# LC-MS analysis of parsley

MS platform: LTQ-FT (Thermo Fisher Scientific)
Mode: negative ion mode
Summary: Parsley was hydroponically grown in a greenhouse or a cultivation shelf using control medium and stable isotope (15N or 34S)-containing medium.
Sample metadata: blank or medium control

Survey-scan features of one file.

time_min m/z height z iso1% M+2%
101.86 789.297 5.8e3 - - -
101.90 480.496 5.1e3 - - -
101.94 804.506 1.8e4 1 53 -
101.94 1089.799 1.1e4 - - -
101.94 526.196 1.1e4 - - -
101.94 736.669 8.1e3 - - -
101.94 784.448 7.0e3 - - -
101.94 1078.768 6.8e3 1 94 45
101.94 508.199 6.5e3 - - -
101.94 442.006 5.1e3 - - -
101.94 473.283 4.7e3 - - -
101.98 894.944 9.6e3 - - -
101.98 483.370 4.9e3 - - -
101.98 430.216 4.4e3 - - -
101.98 671.971 4.4e3 - - -
102.02 581.601 1.6e4 - - -
102.02 480.456 1.1e4 - - -
102.02 581.625 1.0e4 - - -
102.02 480.474 7.6e3 - - -
102.02 1124.126 7.3e3 - - -
102.02 529.318 6.6e3 - - -
102.02 613.939 6.6e3 - - -
102.02 366.302 6.2e3 - - -
102.02 674.489 4.9e3 - - -
102.06 526.201 5.7e3 - - -
102.11 552.525 1.1e4 - - -
102.11 442.025 8.1e3 - - -
102.11 1381.267 7.9e3 - - -
102.11 850.037 7.2e3 - - -
102.11 356.472 6.9e3 - - -
102.11 381.056 5.8e3 - - -
102.11 502.298 5.4e3 - - -
102.11 1348.936 5.1e3 - - -
102.11 297.244 5.0e3 - - -
102.15 407.266 3.5e4 1 22 -
102.15 581.614 1.7e4 - - -
102.15 526.220 1.6e4 - - -
102.15 650.035 1.6e4 - - -
102.15 613.920 1.3e4 - - -
102.15 480.462 1.3e4 - - -
102.15 736.703 1.1e4 - - -
102.15 552.533 9.5e3 - - -
102.15 409.283 7.6e3 - - -
102.15 334.870 6.0e3 - - -
102.15 381.060 6.0e3 - - -
102.15 1227.817 5.5e3 - - -
102.15 789.325 5.4e3 - - -
102.15 483.075 5.3e3 - - -
102.15 299.223 5.2e3 - - -
102.15 502.304 5.1e3 - - -
102.15 425.025 4.4e3 - - -
102.19 581.608 1.7e4 - - -
102.19 573.324 1.2e4 1 21 -
102.19 959.690 9.3e3 - - -
102.19 454.274 4.9e3 - - -
102.23 442.029 7.4e3 - - -
102.23 356.475 6.6e3 - - -
102.31 526.226 1.3e4 - - -
102.31 409.290 5.5e3 - - -
102.31 1071.790 5.0e3 - - -
102.36 467.375 1.4e4 - - -
102.36 442.032 4.5e3 - - -
102.40 453.272 2.5e4 - - -
102.40 690.644 1.0e4 - - -
102.44 581.593 1.7e4 - - -
102.44 650.015 1.5e4 - - -
102.44 480.450 1.2e4 - - -
102.44 736.678 1.1e4 - - -
102.44 552.516 9.0e3 - - -
102.44 967.428 8.5e3 - - -
102.44 1381.237 8.4e3 - - -
102.44 442.016 7.8e3 - - -
102.44 409.274 7.5e3 - - -
102.44 850.009 6.9e3 - - -
102.44 356.465 6.7e3 - - -
102.44 334.860 6.2e3 - - -
102.44 1004.559 5.5e3 - - -
102.44 789.296 5.5e3 - - -
102.44 920.840 4.9e3 - - -
102.44 315.726 4.9e3 - - -
102.44 577.521 4.9e3 1 38 -
102.48 613.901 1.2e4 - - -
102.48 562.956 1.2e4 - - -
102.48 480.443 1.1e4 - - -
102.48 614.744 1.0e4 - - -
102.48 563.838 8.3e3 - - -
102.48 747.097 7.8e3 - - -
102.48 442.009 6.9e3 - - -
102.48 630.961 6.8e3 - - -
102.48 597.314 5.9e3 - - -
102.48 841.135 5.7e3 - - -
102.48 381.042 5.6e3 - - -
102.48 520.467 5.4e3 2 65 -
102.48 481.138 5.0e3 - - -
102.48 516.978 4.5e3 - - -
102.52 526.214 1.2e4 - - -
102.52 843.105 1.2e4 - - -
102.52 517.722 1.1e4 - - -
102.52 560.327 7.4e3 - - -
102.52 789.311 4.8e3 - - -
102.52 839.174 4.4e3 - - -
102.56 964.835 1.1e4 - - -
102.56 847.073 4.9e3 - - -
102.56 517.350 4.7e3 - - -
102.56 574.328 4.3e3 - - -
102.60 742.506 7.3e4 1 42 10
102.60 804.506 4.1e4 1 43 -
102.60 429.214 3.8e4 1 21 -
102.60 1088.796 3.0e4 1 81 28
102.60 794.477 2.0e4 1 34 -
102.60 1078.768 1.6e4 - - -
102.60 526.188 1.4e4 - - -
102.60 736.657 9.0e3 - - -
102.60 748.650 7.6e3 - - -
102.60 758.501 7.2e3 1 41 -
102.60 836.478 6.3e3 - - -
102.60 408.269 6.2e3 - - -
102.60 356.459 5.3e3 - - -
102.64 581.586 1.5e4 - - -
102.64 526.198 1.5e4 - - -
102.64 537.490 1.0e4 1 48 -
102.64 480.434 9.4e3 - - -
102.64 955.864 8.0e3 1 29 -
102.64 468.378 5.0e3 - - -
102.69 443.243 1.8e4 - - -
102.69 520.341 8.0e3 - - -
102.69 409.261 5.5e3 - - -
102.69 530.968 5.2e3 - - -
102.69 518.841 4.6e3 - - -
102.73 526.221 1.5e4 - - -
102.73 477.326 8.1e3 - - -
102.73 690.578 4.9e3 - - -
102.77 581.613 1.6e4 - - -
102.77 526.226 1.5e4 - - -
102.77 480.466 1.2e4 - - -
102.77 690.662 9.6e3 - - -
102.77 381.062 5.0e3 - - -
102.77 334.873 4.7e3 - - -
102.81 650.050 1.1e4 - - -
102.81 526.232 1.0e4 - - -
102.81 581.624 1.0e4 - - -
102.81 581.633 1.0e4 - - -
102.81 613.935 7.6e3 - - -
102.81 480.476 6.9e3 - - -
102.85 565.521 4.3e3 - - -
102.90 519.337 1.7e4 - - -
102.90 526.214 1.3e4 - - -
102.90 650.025 1.3e4 - - -
102.90 325.239 1.3e4 - - -
102.90 613.913 1.0e4 - - -
102.90 736.692 1.0e4 - - -
102.90 463.274 9.8e3 - - -
102.90 1105.020 7.0e3 - - -
102.90 733.511 5.3e3 - - -
102.90 1004.569 5.1e3 - - -
102.90 1343.903 4.9e3 - - -
102.90 1348.935 4.9e3 - - -
102.90 920.858 4.8e3 - - -
102.90 1227.794 4.6e3 - - -
102.94 1381.258 8.4e3 - - -
102.94 850.025 6.9e3 - - -
102.94 381.045 5.6e3 - - -
102.94 562.077 5.6e3 - - -
102.94 846.077 5.1e3 - - -
102.94 567.427 4.5e3 - - -
102.94 967.819 4.4e3 - - -
102.98 736.676 9.9e3 - - -
102.98 690.636 9.1e3 - - -
102.98 1120.626 8.2e3 - - -
102.98 850.005 7.3e3 - - -
102.98 789.296 5.1e3 - - -
102.98 356.462 4.8e3 - - -
102.98 334.863 4.6e3 - - -
103.02 761.597 2.8e4 - - -
103.02 411.349 2.3e4 1 26 -
103.02 408.269 5.0e3 - - -
103.02 381.052 4.4e3 - - -
103.06 675.755 7.0e3 - - -
103.06 520.718 5.7e3 - - -
103.06 581.567 4.6e3 - - -
103.10 455.317 6.9e3 - - -
103.14 526.195 1.3e4 - - -
103.14 480.440 9.6e3 - - -
103.14 690.625 8.8e3 - - -
103.14 526.185 6.4e3 - - -
103.14 430.216 5.6e3 - - -
103.18 526.203 1.3e4 - - -
103.18 650.009 1.2e4 - - -
103.18 480.446 1.1e4 - - -
103.18 613.899 1.0e4 - - -
103.18 641.574 1.0e4 - - -
103.18 1381.227 7.4e3 - - -
103.18 356.462 6.1e3 - - -
103.18 505.376 5.4e3 - - -
103.18 1227.770 4.3e3 - - -
103.23 552.508 8.6e3 - - -
103.23 334.859 5.6e3 - - -
103.23 525.417 5.2e3 - - -
103.23 502.286 4.3e3 - - -
103.27 716.595 1.5e4 - - -
